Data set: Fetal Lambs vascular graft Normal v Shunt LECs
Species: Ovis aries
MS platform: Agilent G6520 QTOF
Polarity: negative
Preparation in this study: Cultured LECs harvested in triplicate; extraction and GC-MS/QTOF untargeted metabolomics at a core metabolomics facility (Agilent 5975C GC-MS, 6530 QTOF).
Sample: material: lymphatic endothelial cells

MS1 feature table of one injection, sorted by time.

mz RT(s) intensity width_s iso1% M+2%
578.001 1058 6.3e2 14 - -
354.871 1058 5.3e2 15 - -
119.036 1059 6.4e2 7 - -
229.024 1061 1.2e3 12 - -
211.012 1061 8.7e2 13 - -
597.007 1061 7.2e2 15 61 -
256.250 1061 6.9e2 10 - -
482.030 1061 5.8e2 12 - -
138.026 1061 4.7e2 15 - -
272.897 1062 1.1e3 20 - -
407.303 1062 6.4e2 9 - -
158.136 1063 7.0e2 19 - -
235.194 1063 6.4e2 11 - -
433.317 1064 1.6e3 4 - -
116.081 1064 7.3e2 17 - -
198.965 1064 6.7e2 4 - -
397.880 1064 4.3e2 10 - -
115.050 1064 4.2e2 9 - -
581.391 1065 7.8e2 15 - -
784.186 1065 7.5e2 5 - -
188.950 1065 4.1e2 4 - -
129.061 1065 4.1e2 8 - -
336.915 1066 1.4e3 19 - -
194.944 1066 1.1e3 6 - -
138.029 1066 5.8e2 18 - -
258.932 1068 1.4e3 7 - -
412.844 1068 4.9e2 13 - -
227.212 1070 1.2e3 11 - -
176.989 1070 5.2e2 7 - -
285.110 1070 5.0e2 8 - -
354.866 1070 4.1e2 9 - -
233.057 1072 6.2e2 8 - -
370.890 1072 5.9e2 8 - -
447.294 1072 4.6e2 15 - -
122.976 1073 1.2e3 6 - -
474.865 1073 1.1e3 6 - -
310.918 1073 1.0e3 11 - -
176.055 1073 1.0e3 17 - -
199.182 1073 9.8e2 24 - -
346.073 1073 7.3e2 8 - -
233.938 1073 6.0e2 6 - -
119.030 1073 5.4e2 14 - -
473.866 1073 4.3e2 8 - -
121.137 1075 7.1e2 6 - -
416.288 1075 7.0e2 8 - -
390.273 1075 5.2e2 15 - -
407.305 1076 9.6e2 5 - -
265.162 1076 6.1e2 8 - -
134.976 1076 5.0e2 16 - -
456.852 1076 4.9e2 20 - -
398.881 1076 4.7e2 10 - -
312.913 1076 4.3e2 7 - -
156.957 1077 9.7e2 6 - -
227.215 1077 9.6e2 5 - -
117.008 1077 4.8e2 8 - -
234.931 1078 8.7e2 31 - -
198.965 1078 7.6e2 16 - -
138.948 1078 6.1e2 10 - -
294.904 1078 6.0e2 12 - -
119.036 1080 7.7e2 7 - -
229.022 1081 6.7e2 11 - -
185.162 1081 6.5e2 10 - -
122.978 1083 1.1e3 16 - -
98.959 1083 6.3e2 27 - -
141.025 1083 5.5e2 8 - -
391.590 1085 7.2e2 15 - -
786.194 1085 5.8e2 8 - -
806.162 1085 4.9e2 15 - -
235.194 1085 4.5e2 12 - -
174.966 1086 1.4e3 21 - -
173.967 1086 1.3e3 48 - -
171.147 1086 1.3e3 7 - -
133.021 1086 1.2e3 8 - -
256.250 1086 1.1e3 18 - -
336.915 1087 1.7e3 11 - -
607.405 1087 4.1e2 17 - -
284.279 1087 4.1e2 10 - -
396.884 1088 1.9e3 32 - -
352.874 1088 1.1e3 15 - -
534.833 1088 8.0e2 12 - -
363.072 1088 7.6e2 17 - -
346.070 1088 7.6e2 7 - -
138.948 1088 7.3e2 6 - -
412.842 1088 7.0e2 10 - -
475.865 1088 5.5e2 7 - -
416.282 1088 4.1e2 7 - -
258.934 1089 1.6e3 27 - -
155.957 1089 1.0e3 21 - -
208.082 1089 4.3e2 24 - -
353.012 1095 1.2e3 9 - -
96.976 1095 8.6e2 19 - -
438.977 1095 8.3e2 9 - -
177.051 1096 2.3e3 11 - -
257.021 1096 2.0e3 11 - -
116.969 1096 1.3e3 49 - -
138.990 1096 8.0e2 7 - -
589.018 1096 7.6e2 8 - -
581.400 1096 6.7e2 6 - -
115.044 1096 6.5e2 11 - -
138.027 1096 6.0e2 8 - -
156.959 1096 5.0e2 5 - -
318.996 1097 1.9e3 14 - -
455.991 1097 1.2e3 11 - -
575.019 1097 1.2e3 9 - -
199.183 1097 1.0e3 6 - -
227.213 1097 1.0e3 44 - -
595.029 1097 1.0e3 8 - -
195.060 1097 1.0e3 11 - -
400.992 1097 6.9e2 7 - -
241.231 1097 5.9e2 10 - -
374.993 1098 1.4e3 18 - -
416.120 1098 7.3e2 11 - -
90.025 1099 1.5e3 14 - -
89.050 1099 1.5e3 10 - -
201.038 1099 4.5e2 15 - -
152.054 1100 1.9e3 13 - -
245.020 1100 1.9e3 6 - -
495.071 1100 1.5e3 10 - -
71.040 1100 9.3e2 10 - -
229.024 1100 6.6e2 11 - -
334.976 1100 6.1e2 9 - -
303.028 1101 2.1e3 12 - -
219.029 1102 2.2e3 10 - -
194.951 1102 1.0e3 22 - -
581.392 1102 7.6e2 13 - -
333.038 1102 5.5e2 10 - -
390.277 1102 5.1e2 5 - -
397.072 1103 2.2e3 9 - -
416.287 1103 4.2e2 18 - -
235.001 1106 6.3e2 10 - -
215.008 1107 1.9e3 12 - -
396.076 1107 4.1e2 6 - -
85.036 1108 2.2e3 13 - -
67.024 1108 5.7e2 19 - -
73.036 1109 1.4e3 12 - -
980.074 1109 4.7e2 6 - -
956.116 1110 1.7e3 8 34 -
1018.133 1110 9.3e2 10 - -
229.021 1110 6.7e2 14 - -
540.076 1110 4.4e2 9 - -
408.030 1111 9.9e2 11 - -
425.109 1111 9.8e2 11 - -
426.041 1111 9.8e2 11 - -
664.012 1113 2.1e3 12 28 -
820.080 1113 1.7e3 11 40 -
484.988 1113 1.1e3 12 - -
842.065 1113 7.6e2 14 - -
59.019 1113 4.8e2 24 - -
750.091 1113 4.6e2 8 - -
802.066 1114 1.7e3 12 45 -
134.054 1115 1.3e3 10 - -
434.316 1115 6.5e2 32 - -
232.939 1116 1.0e3 6 - -
450.969 1116 9.9e2 17 - -
256.250 1116 8.8e2 46 - -
115.048 1116 5.6e2 28 - -
607.407 1117 4.2e2 9 - -
300.034 1118 6.9e2 8 - -
950.078 1119 1.2e3 8 - -
381.001 1119 8.0e2 8 - -
241.231 1119 6.3e2 6 - -
417.116 1119 5.7e2 14 - -
134.978 1119 4.1e2 12 - -
301.030 1120 1.7e3 19 - -
388.839 1120 4.3e2 6 - -
378.012 1121 1.4e3 9 - -
461.033 1121 7.7e2 11 - -
244.963 1121 7.2e2 6 - -
414.962 1121 6.9e2 11 - -
284.282 1121 4.8e2 19 - -
96.977 1122 1.7e3 9 - -
222.953 1122 1.3e3 10 - -
166.984 1122 1.2e3 6 - -
173.967 1122 1.1e3 17 - -
385.016 1122 9.1e2 5 - -
377.033 1122 8.5e2 8 - -
472.922 1122 8.1e2 4 - -
367.951 1122 7.1e2 6 - -
134.048 1122 5.4e2 9 - -
270.963 1122 5.0e2 7 - -
201.036 1122 4.7e2 9 - -
232.937 1123 1.5e3 9 - -
365.958 1123 1.2e3 12 - -
152.050 1123 4.6e2 13 - -
208.084 1123 4.6e2 16 - -
456.983 1124 9.8e2 16 - -
284.958 1124 7.8e2 16 - -
152.999 1124 5.7e2 8 - -
426.922 1124 4.9e2 5 - -
416.291 1124 4.6e2 13 - -
122.975 1126 8.8e2 31 - -
156.953 1126 7.7e2 11 - -
374.985 1126 6.5e2 12 - -
478.904 1126 5.3e2 15 - -
122.980 1127 9.9e2 10 - -
78.965 1128 9.8e2 20 - -
335.920 1128 6.5e2 12 - -
176.986 1128 6.3e2 10 - -
390.273 1128 4.6e2 6 - -
362.071 1129 9.7e2 5 - -
